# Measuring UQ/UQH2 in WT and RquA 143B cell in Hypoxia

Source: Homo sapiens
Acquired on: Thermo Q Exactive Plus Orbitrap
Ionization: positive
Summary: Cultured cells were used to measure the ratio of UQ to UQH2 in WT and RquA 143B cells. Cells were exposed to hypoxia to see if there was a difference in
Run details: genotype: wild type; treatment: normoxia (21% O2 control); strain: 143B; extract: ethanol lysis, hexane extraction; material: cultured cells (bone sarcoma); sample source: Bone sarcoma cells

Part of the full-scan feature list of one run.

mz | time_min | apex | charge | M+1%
751.533 | 4.26 | 5.9e6 | - | -
748.584 | 4.27 | 3.4e5 | - | -
752.537 | 4.27 | 2.8e6 | - | -
943.611 | 4.27 | 6.2e5 | 1 | 56
927.638 | 4.27 | 1.3e6 | 1 | 53
777.548 | 4.28 | 4.3e6 | 1 | 51
811.569 | 4.28 | 2.6e6 | 1 | 52
772.595 | 4.28 | 1.8e6 | 1 | 51
793.521 | 4.28 | 1.6e6 | 1 | 49
827.543 | 4.28 | 1.4e6 | 1 | 52
607.491 | 4.28 | 1.2e6 | 1 | 38
623.464 | 4.28 | 3.8e5 | - | -
806.612 | 4.28 | 1.9e6 | 1 | 53
663.453 | 4.28 | 1.3e6 | - | -
627.535 | 4.28 | 4.6e5 | - | -
962.635 | 4.28 | 4.5e5 | 1 | 57
602.530 | 4.28 | 4.9e5 | 1 | 56
633.505 | 4.28 | 4.8e5 | 1 | 44
628.539 | 4.28 | 3.7e5 | - | -
770.501 | 4.28 | 3.8e5 | - | -
803.562 | 4.28 | 7.0e5 | 1 | 68
664.455 | 4.28 | 5.5e5 | - | -
739.532 | 4.28 | 4.5e5 | 1 | 54
798.612 | 4.28 | 3.4e5 | 1 | 57
819.537 | 4.28 | 3.3e5 | - | -
786.472 | 4.28 | 3.2e5 | - | -
706.551 | 4.30 | 2.1e6 | - | -
665.435 | 4.30 | 4.8e5 | 1 | 42
711.539 | 4.30 | 3.8e6 | 1 | 44
727.513 | 4.30 | 1.9e6 | 1 | 52
994.716 | 4.30 | 6.3e5 | - | -
778.598 | 4.30 | 3.7e5 | - | -
765.542 | 4.30 | 5.9e5 | - | -
813.585 | 4.31 | 8.1e5 | 1 | 51
619.413 | 4.31 | 5.0e5 | 1 | 43
647.421 | 4.31 | 4.1e5 | 1 | 43
972.736 | 4.31 | 1.0e6 | 1 | 60
829.560 | 4.31 | 5.5e5 | - | -
954.726 | 4.31 | 3.7e5 | 1 | 60
995.723 | 4.31 | 3.6e5 | - | -
781.528 | 4.31 | 3.3e5 | - | -
737.554 | 4.32 | 4.4e6 | 1 | 46
808.660 | 4.32 | 8.2e5 | 1 | 52
846.624 | 4.32 | 8.3e5 | - | -
734.562 | 4.32 | 4.6e5 | - | -
790.667 | 4.32 | 4.6e5 | 1 | 45
830.655 | 4.33 | 1.6e6 | 1 | 57
847.630 | 4.33 | 4.6e5 | - | -
763.569 | 4.33 | 9.9e5 | 1 | 43
804.640 | 4.33 | 6.2e5 | 1 | 47
820.611 | 4.33 | 3.4e5 | 1 | 52
839.604 | 4.33 | 3.0e5 | 1 | 66
696.474 | 4.33 | 6.1e5 | 1 | 50
776.233 | 4.34 | 3.8e6 | 1 | 76
781.209 | 4.34 | 3.1e5 | - | -
797.162 | 4.34 | 3.0e5 | 1 | 72
679.448 | 4.34 | 1.6e6 | 1 | 51
753.547 | 4.35 | 4.9e6 | 1 | 53
769.523 | 4.35 | 2.4e6 | 1 | 54
748.593 | 4.35 | 1.6e6 | 1 | 46
774.610 | 4.36 | 2.8e6 | 1 | 50
741.526 | 4.36 | 3.0e5 | 1 | 51
795.538 | 4.36 | 4.3e6 | 1 | 50
725.554 | 4.36 | 6.0e5 | 1 | 44
779.564 | 4.36 | 8.9e6 | 1 | 49
805.577 | 4.37 | 1.9e6 | 1 | 58
821.551 | 4.37 | 8.3e5 | 1 | 52
751.568 | 4.37 | 6.8e5 | 1 | 63
800.628 | 4.37 | 4.2e5 | 1 | 50
818.654 | 4.37 | 4.1e5 | 1 | 61
767.544 | 4.37 | 3.3e5 | - | -
834.619 | 4.37 | 2.8e5 | 1 | 64
832.588 | 4.37 | 3.0e5 | - | -
815.601 | 4.38 | 6.2e5 | 1 | 54
831.564 | 4.38 | 3.3e5 | - | -
807.548 | 4.41 | 2.9e5 | - | -
614.623 | 4.43 | 7.8e5 | - | -
664.455 | 4.43 | 5.2e5 | - | -
788.663 | 4.43 | 6.3e5 | 1 | 41
763.660 | 4.43 | 4.9e5 | - | -
760.631 | 4.43 | 7.7e6 | 1 | 48
739.569 | 4.44 | 5.1e7 | 1 | 45
765.585 | 4.44 | 3.0e7 | 1 | 47
755.543 | 4.44 | 1.8e7 | 1 | 47
848.637 | 4.44 | 1.4e7 | 1 | 54
734.617 | 4.44 | 1.2e7 | 1 | 47
663.453 | 4.44 | 1.2e6 | - | -
739.294 | 4.44 | 3.5e5 | 2 | 74
660.523 | 4.44 | 3.2e5 | - | -
852.650 | 4.44 | 3.1e5 | 1 | 30
739.356 | 4.44 | 2.9e5 | - | -
791.597 | 4.44 | 2.0e6 | - | -
832.664 | 4.44 | 5.5e7 | 1 | 54
824.624 | 4.44 | 9.7e5 | - | -
832.992 | 4.44 | 4.0e5 | 1 | 56
709.544 | 4.44 | 4.0e5 | 1 | 26
819.664 | 4.44 | 3.7e5 | - | -
664.564 | 4.44 | 3.6e5 | - | -
738.518 | 4.44 | 3.6e5 | - | -
739.844 | 4.44 | 3.3e5 | - | -
633.507 | 4.44 | 3.2e5 | - | -
753.551 | 4.44 | 1.7e6 | - | -
642.583 | 4.45 | 5.2e5 | 1 | 51
776.618 | 4.45 | 5.1e5 | - | -
624.564 | 4.45 | 4.8e5 | 1 | 50
705.602 | 4.45 | 4.0e5 | - | -
832.335 | 4.45 | 3.6e5 | - | -
807.655 | 4.45 | 1.2e7 | - | -
630.619 | 4.45 | 4.5e6 | - | -
822.622 | 4.45 | 4.5e6 | - | -
615.405 | 4.45 | 1.0e6 | 1 | 43
625.446 | 4.45 | 9.2e5 | 1 | 41
874.654 | 4.45 | 4.7e5 | - | -
972.736 | 4.45 | 4.1e5 | - | -
623.618 | 4.45 | 3.6e5 | - | -
601.435 | 4.45 | 3.4e5 | - | -
902.620 | 4.45 | 2.8e5 | - | -
690.537 | 4.46 | 3.2e5 | - | -
806.650 | 4.46 | 2.6e7 | - | -
810.683 | 4.46 | 2.1e7 | 1 | 54
792.674 | 4.46 | 1.2e7 | 1 | 55
706.538 | 4.46 | 1.2e7 | 1 | 43
784.671 | 4.46 | 1.1e7 | 1 | 54
767.676 | 4.46 | 3.0e6 | - | -
703.575 | 4.46 | 2.7e6 | 1 | 46
604.604 | 4.46 | 2.5e6 | - | -
734.573 | 4.46 | 2.3e6 | - | -
631.623 | 4.46 | 2.1e6 | - | -
843.629 | 4.46 | 1.6e6 | 1 | 58
728.525 | 4.46 | 1.5e6 | 1 | 46
600.433 | 4.46 | 1.4e6 | - | -
817.615 | 4.46 | 1.3e6 | - | -
994.718 | 4.46 | 1.1e6 | 1 | 58
752.556 | 4.46 | 9.9e5 | - | -
737.548 | 4.46 | 8.6e5 | - | -
751.543 | 4.46 | 7.5e5 | - | -
804.581 | 4.46 | 7.3e5 | - | -
725.550 | 4.46 | 6.4e5 | 1 | 38
723.559 | 4.46 | 6.4e5 | - | -
722.556 | 4.46 | 5.6e5 | - | -
968.707 | 4.46 | 5.3e5 | 1 | 67
730.533 | 4.46 | 5.1e5 | - | -
718.532 | 4.46 | 3.9e5 | - | -
724.554 | 4.46 | 3.9e5 | - | -
712.544 | 4.46 | 3.4e5 | - | -
678.511 | 4.46 | 3.1e5 | - | -
929.655 | 4.46 | 3.0e5 | 1 | 42
766.654 | 4.46 | 4.9e6 | - | -
996.731 | 4.46 | 2.4e6 | 1 | 50
858.682 | 4.46 | 2.1e6 | 1 | 49
648.629 | 4.46 | 1.9e6 | 1 | 51
612.609 | 4.46 | 1.0e6 | 1 | 46
605.620 | 4.46 | 9.6e5 | - | -
622.614 | 4.46 | 8.5e5 | - | -
901.615 | 4.46 | 4.8e5 | - | -
633.644 | 4.46 | 4.5e5 | - | -
744.552 | 4.46 | 4.5e5 | - | -
702.548 | 4.46 | 4.1e5 | - | -
875.654 | 4.46 | 3.0e5 | 1 | 41
678.507 | 4.46 | 2.8e5 | - | -
764.521 | 4.46 | 1.3e6 | - | -
825.572 | 4.46 | 6.7e5 | - | -
818.655 | 4.46 | 6.6e5 | - | -
823.572 | 4.46 | 3.1e6 | - | -
809.584 | 4.46 | 3.1e6 | - | -
838.699 | 4.46 | 3.1e5 | - | -
605.541 | 4.47 | 4.0e5 | - | -
603.438 | 4.47 | 3.9e5 | - | -
781.579 | 4.47 | 2.1e7 | 1 | 55
808.583 | 4.47 | 8.7e6 | - | -
797.558 | 4.47 | 5.0e6 | 1 | 46
754.572 | 4.47 | 3.3e6 | - | -
780.569 | 4.47 | 2.2e6 | - | -
836.690 | 4.47 | 1.7e6 | 1 | 34
769.553 | 4.47 | 1.4e6 | - | -
795.553 | 4.47 | 8.3e5 | - | -
711.540 | 4.47 | 6.6e5 | - | -
825.563 | 4.47 | 5.9e5 | - | -
804.598 | 4.47 | 5.3e5 | - | -
753.581 | 4.48 | 4.8e6 | - | -
632.632 | 4.48 | 1.3e6 | 1 | 37
812.693 | 4.48 | 6.8e6 | 1 | 42
778.568 | 4.48 | 1.4e6 | - | -
974.749 | 4.48 | 1.3e6 | 1 | 61
770.568 | 4.48 | 1.2e6 | 1 | 49
746.572 | 4.48 | 1.2e6 | - | -
802.645 | 4.48 | 1.2e6 | 1 | 49
956.736 | 4.48 | 4.6e5 | - | -
717.424 | 4.48 | 3.0e5 | 1 | 42
779.581 | 4.48 | 3.3e6 | - | -
734.556 | 4.48 | 2.4e6 | - | -
776.634 | 4.48 | 1.9e6 | 1 | 47
650.647 | 4.48 | 1.7e6 | 1 | 46
705.476 | 4.48 | 1.0e6 | - | -
768.538 | 4.48 | 5.3e5 | - | -
663.495 | 4.48 | 1.8e6 | 1 | 48
689.513 | 4.48 | 1.8e6 | 1 | 57
679.468 | 4.48 | 1.4e6 | - | -
684.556 | 4.48 | 8.3e5 | - | -
658.539 | 4.48 | 7.2e5 | - | -
641.513 | 4.48 | 5.5e5 | 1 | 46
667.529 | 4.48 | 5.1e5 | - | -
705.486 | 4.49 | 1.5e6 | - | -
747.577 | 4.49 | 5.9e5 | - | -
732.554 | 4.49 | 2.1e7 | 1 | 46
834.675 | 4.49 | 1.1e7 | 1 | 38
758.569 | 4.49 | 1.1e7 | 1 | 47
796.583 | 4.49 | 2.3e6 | - | -
734.575 | 4.49 | 2.2e6 | - | -
851.652 | 4.49 | 1.2e6 | - | -
852.684 | 4.49 | 9.8e5 | - | -
680.474 | 4.49 | 7.1e5 | - | -
805.598 | 4.49 | 6.5e5 | - | -
748.637 | 4.49 | 5.4e5 | 1 | 47
685.559 | 4.49 | 5.1e5 | - | -
790.562 | 4.49 | 4.6e5 | - | -
738.512 | 4.49 | 4.2e5 | - | -
957.738 | 4.49 | 2.9e5 | - | -
821.666 | 4.49 | 2.8e5 | - | -
804.581 | 4.49 | 6.2e5 | - | -
624.629 | 4.49 | 5.4e5 | 1 | 44
718.542 | 4.49 | 3.5e5 | - | -
786.680 | 4.49 | 2.1e6 | 1 | 47
623.525 | 4.49 | 1.1e6 | 1 | 39
735.611 | 4.49 | 8.4e5 | - | -
830.719 | 4.49 | 4.3e5 | - | -
617.511 | 4.49 | 2.9e5 | - | -
613.478 | 4.49 | 4.5e5 | - | -
655.470 | 4.49 | 3.2e5 | - | -
825.710 | 4.50 | 4.8e5 | - | -
846.680 | 4.50 | 2.5e6 | 1 | 61
734.590 | 4.50 | 1.9e6 | - | -
780.554 | 4.50 | 1.4e6 | - | -
607.390 | 4.50 | 8.8e5 | - | -
862.652 | 4.50 | 5.4e5 | 1 | 57
853.690 | 4.50 | 4.9e5 | - | -
643.479 | 4.50 | 3.4e5 | - | -
735.629 | 4.51 | 8.8e5 | - | -
824.685 | 4.51 | 7.7e5 | - | -
715.542 | 4.51 | 7.5e5 | - | -
639.497 | 4.51 | 6.9e5 | - | -
649.537 | 4.51 | 5.0e5 | - | -
629.374 | 4.51 | 3.6e5 | - | -
744.554 | 4.51 | 3.4e5 | - | -
788.696 | 4.51 | 2.8e5 | - | -
652.452 | 4.51 | 3.3e5 | 1 | 38
634.538 | 4.51 | 2.8e5 | - | -
666.640 | 4.51 | 6.5e5 | 1 | 46
664.626 | 4.51 | 4.5e5 | 1 | 47
621.514 | 4.51 | 3.6e5 | 1 | 36
688.625 | 4.51 | 1.2e6 | 1 | 37
716.553 | 4.51 | 6.1e5 | - | -
820.664 | 4.51 | 2.6e6 | - | -
608.417 | 4.51 | 1.4e6 | 1 | 40
686.600 | 4.51 | 1.4e6 | 1 | 46
665.507 | 4.51 | 1.0e6 | 1 | 41
660.543 | 4.51 | 9.3e5 | - | -
798.684 | 4.51 | 7.5e5 | 1 | 55
691.524 | 4.51 | 7.3e5 | - | -
624.398 | 4.51 | 5.1e5 | - | -
603.529 | 4.51 | 4.5e5 | - | -
690.635 | 4.51 | 3.9e5 | 1 | 32
615.586 | 4.51 | 3.3e5 | - | -
668.654 | 4.51 | 3.0e5 | 1 | 43
659.527 | 4.52 | 1.3e6 | - | -
631.497 | 4.52 | 1.1e6 | 1 | 41
646.618 | 4.52 | 5.6e5 | - | -
699.554 | 4.52 | 5.1e5 | 1 | 65
780.558 | 4.52 | 8.0e5 | - | -
619.528 | 4.52 | 3.1e5 | - | -
780.674 | 4.52 | 2.9e5 | - | -
661.547 | 4.52 | 4.5e5 | 1 | 28
821.671 | 4.52 | 1.2e6 | - | -
619.516 | 4.52 | 2.9e5 | - | -
711.561 | 4.53 | 2.8e5 | - | -
681.485 | 4.53 | 1.2e6 | - | -
665.518 | 4.53 | 1.1e6 | - | -
655.472 | 4.53 | 6.1e5 | - | -
813.561 | 4.53 | 4.9e5 | - | -
682.479 | 4.53 | 4.6e5 | - | -
793.615 | 4.53 | 4.7e6 | 1 | 49
809.582 | 4.53 | 1.9e6 | - | -
788.665 | 4.53 | 7.7e5 | 1 | 50
604.510 | 4.53 | 7.2e5 | 1 | 40
661.438 | 4.55 | 4.3e5 | 1 | 46
767.600 | 4.55 | 5.4e6 | 1 | 47
819.634 | 4.55 | 5.5e5 | - | -
810.578 | 4.55 | 4.3e5 | 1 | 43
618.584 | 4.55 | 4.2e5 | - | -
784.559 | 4.55 | 8.1e5 | 1 | 47
600.571 | 4.55 | 3.8e5 | - | -
640.566 | 4.55 | 3.3e5 | 1 | 48
762.649 | 4.55 | 7.2e5 | 1 | 50
647.459 | 4.56 | 1.4e6 | 1 | 46
692.521 | 4.56 | 3.7e5 | 1 | 54
669.441 | 4.56 | 3.2e5 | 1 | 49
666.577 | 4.56 | 6.4e5 | 1 | 56
614.545 | 4.56 | 3.7e5 | - | -
720.544 | 4.56 | 2.9e5 | - | -
644.599 | 4.57 | 7.5e5 | 1 | 45
810.707 | 4.57 | 5.3e5 | - | -
807.646 | 4.57 | 4.2e5 | - | -
626.588 | 4.57 | 7.4e5 | - | -
627.455 | 4.58 | 1.4e6 | 1 | 41
820.687 | 4.58 | 1.0e6 | 1 | 53
605.452 | 4.58 | 5.4e5 | 1 | 45
643.432 | 4.58 | 3.1e5 | - | -
649.521 | 4.58 | 2.9e5 | 1 | 38
811.705 | 4.58 | 2.8e5 | - | -
838.714 | 4.58 | 1.2e6 | 1 | 58
610.525 | 4.58 | 2.9e5 | - | -
615.495 | 4.59 | 8.5e5 | 1 | 44
810.682 | 4.59 | 3.4e5 | - | -
860.694 | 4.59 | 2.6e6 | 1 | 56
876.667 | 4.59 | 7.4e5 | 1 | 56
631.469 | 4.59 | 5.8e5 | 1 | 40
641.509 | 4.59 | 4.5e5 | 1 | 43
657.485 | 4.59 | 3.6e5 | 1 | 42
835.682 | 4.61 | 7.0e6 | - | -
667.529 | 4.61 | 3.5e5 | - | -
650.643 | 4.61 | 4.5e5 | - | -
618.563 | 4.61 | 3.1e5 | 1 | 43
929.246 | 4.61 | 3.0e5 | - | -
623.518 | 4.61 | 2.8e5 | 1 | 34
924.270 | 4.61 | 1.5e6 | 1 | 87
651.553 | 4.61 | 1.2e6 | 1 | 44
837.697 | 4.61 | 4.7e5 | - | -
615.621 | 4.61 | 3.7e5 | - | -
833.663 | 4.61 | 2.8e5 | - | -
834.679 | 4.62 | 1.3e7 | - | -
850.652 | 4.62 | 6.6e6 | 1 | 52
812.697 | 4.62 | 6.3e6 | 1 | 55
794.688 | 4.62 | 3.9e6 | 1 | 53
632.636 | 4.62 | 1.4e6 | 1 | 50
623.386 | 4.62 | 5.5e5 | 1 | 48
710.516 | 4.64 | 8.6e5 | - | -
708.510 | 4.65 | 6.6e6 | 1 | 49
731.489 | 4.65 | 6.9e5 | - | -
736.542 | 4.65 | 5.6e6 | 1 | 51
722.512 | 4.65 | 2.9e5 | 1 | 49
750.523 | 4.65 | 9.0e5 | 1 | 60
762.556 | 4.65 | 6.1e5 | - | -
663.454 | 4.65 | 1.4e8 | 1 | 46
685.434 | 4.65 | 3.0e7 | 1 | 47
701.409 | 4.65 | 2.4e7 | 1 | 46
680.480 | 4.65 | 1.8e7 | 1 | 47
607.391 | 4.65 | 4.9e6 | 1 | 38
726.461 | 4.65 | 4.4e6 | 1 | 53
663.219 | 4.65 | 9.2e5 | 1 | 51
663.688 | 4.65 | 8.7e5 | 1 | 50
796.711 | 4.65 | 3.9e5 | - | -
663.756 | 4.65 | 3.1e5 | 1 | 43
663.153 | 4.65 | 3.1e5 | 1 | 48
721.502 | 4.65 | 2.8e5 | - | -
792.580 | 4.66 | 2.8e5 | - | -
763.561 | 4.67 | 3.1e5 | - | -
836.690 | 4.70 | 2.5e6 | - | -
821.648 | 4.70 | 2.1e6 | 1 | 53
781.559 | 4.70 | 4.8e5 | - | -
740.575 | 4.70 | 4.6e5 | - | -
816.701 | 4.70 | 4.3e5 | 1 | 43
603.520 | 4.70 | 4.3e5 | 1 | 62
832.664 | 4.70 | 4.8e5 | 1 | 53
643.526 | 4.70 | 1.3e6 | - | -
838.704 | 4.70 | 3.7e5 | - | -
644.518 | 4.71 | 5.9e5 | - | -
732.554 | 4.71 | 1.1e7 | 1 | 46
758.569 | 4.71 | 5.9e6 | - | -
706.537 | 4.71 | 5.3e6 | 1 | 41
808.579 | 4.71 | 1.9e6 | 1 | 54
795.647 | 4.71 | 1.8e6 | - | -
782.569 | 4.71 | 1.4e6 | 1 | 52
814.706 | 4.71 | 1.2e6 | 1 | 41
754.539 | 4.71 | 1.2e6 | 1 | 68
659.496 | 4.71 | 1.1e6 | 1 | 47
703.573 | 4.71 | 9.8e5 | - | -
760.574 | 4.71 | 7.8e5 | 1 | 31
612.606 | 4.71 | 7.3e5 | 1 | 47
797.586 | 4.71 | 5.9e5 | - | -
638.569 | 4.71 | 5.6e5 | 1 | 44
633.635 | 4.71 | 5.1e5 | - | -
806.548 | 4.71 | 4.3e5 | - | -
652.655 | 4.71 | 3.0e5 | - | -
848.694 | 4.71 | 1.0e6 | - | -
618.512 | 4.71 | 9.9e5 | - | -
778.572 | 4.71 | 7.5e5 | - | -
811.592 | 4.71 | 5.4e5 | - | -
837.707 | 4.71 | 6.3e5 | - | -
838.722 | 4.71 | 3.9e5 | 1 | 41
832.585 | 4.71 | 3.5e5 | - | -
804.582 | 4.71 | 3.3e5 | 1 | 65
759.572 | 4.71 | 2.9e6 | - | -
796.595 | 4.71 | 9.9e5 | - | -
634.617 | 4.71 | 6.3e5 | - | -
666.640 | 4.71 | 5.7e5 | - | -
611.599 | 4.71 | 4.0e5 | - | -
654.620 | 4.71 | 3.1e5 | - | -
628.603 | 4.72 | 2.1e7 | 1 | 47
728.523 | 4.72 | 5.6e5 | - | -
779.571 | 4.72 | 4.7e5 | - | -
